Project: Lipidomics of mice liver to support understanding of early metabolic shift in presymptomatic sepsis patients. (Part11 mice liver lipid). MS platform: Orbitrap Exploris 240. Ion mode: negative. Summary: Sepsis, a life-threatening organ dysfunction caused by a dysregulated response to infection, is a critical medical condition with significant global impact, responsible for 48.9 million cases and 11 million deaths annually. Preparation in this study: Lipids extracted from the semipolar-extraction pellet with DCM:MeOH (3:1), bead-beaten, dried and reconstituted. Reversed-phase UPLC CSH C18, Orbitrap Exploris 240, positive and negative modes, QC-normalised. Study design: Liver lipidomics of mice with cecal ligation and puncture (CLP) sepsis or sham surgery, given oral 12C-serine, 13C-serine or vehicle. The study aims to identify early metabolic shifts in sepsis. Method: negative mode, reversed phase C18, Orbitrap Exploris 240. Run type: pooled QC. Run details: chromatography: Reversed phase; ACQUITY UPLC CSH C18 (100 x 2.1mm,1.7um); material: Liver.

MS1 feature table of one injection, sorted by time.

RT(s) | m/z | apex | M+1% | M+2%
915 | 298.047 | 1.6e5 | - | -
915 | 1025.163 | 2.6e5 | 95 | 93
916 | 1473.980 | 3.5e5 | 94 | 49
924 | 1423.964 | 3.4e5 | 86 | 40
925 | 239.060 | 1.1e6 | - | -
925 | 313.078 | 8.0e5 | 21 | 16
925 | 224.027 | 4.8e5 | 9 | -
925 | 297.047 | 4.6e5 | - | -
925 | 225.025 | 3.7e5 | - | -
925 | 1472.270 | 1.6e5 | - | -
926 | 1449.980 | 1.5e6 | 93 | 42
927 | 1471.962 | 4.5e5 | 85 | 48
928 | 1475.995 | 1.9e5 | 91 | 38
931 | 493.242 | 2.0e5 | - | -
934 | 239.060 | 6.8e5 | - | -
934 | 297.047 | 3.2e5 | - | -
934 | 224.027 | 2.7e5 | - | -
935 | 313.078 | 4.8e5 | 23 | 17
935 | 225.025 | 2.2e5 | - | -
939 | 1451.996 | 3.2e5 | 89 | 45
943 | 223.028 | 1.3e6 | - | -
943 | 297.047 | 1.8e5 | 20 | -
951 | 223.028 | 7.8e5 | - | -
959 | 223.028 | 5.2e5 | - | -
971 | 493.242 | 2.5e5 | - | -
985 | 299.002 | 2.1e5 | - | -
1082 | 377.273 | 1.8e5 | - | -
1108 | 491.359 | 1.7e5 | - | -
1128 | 296.890 | 1.9e5 | - | -
1144 | 325.184 | 3.1e5 | - | -
1145 | 231.932 | 2.4e5 | - | -
1150 | 339.200 | 1.9e5 | - | -
1155 | 299.919 | 1.6e5 | - | -
1206 | 394.890 | 1.7e5 | - | -
1234 | 469.913 | 2.3e5 | - | -
1236 | 394.891 | 1.9e5 | - | -
1238 | 265.951 | 2.7e5 | - | -
1241 | 333.938 | 3.1e5 | - | -
1242 | 401.925 | 2.2e5 | - | -
1242 | 537.901 | 2.2e5 | - | -
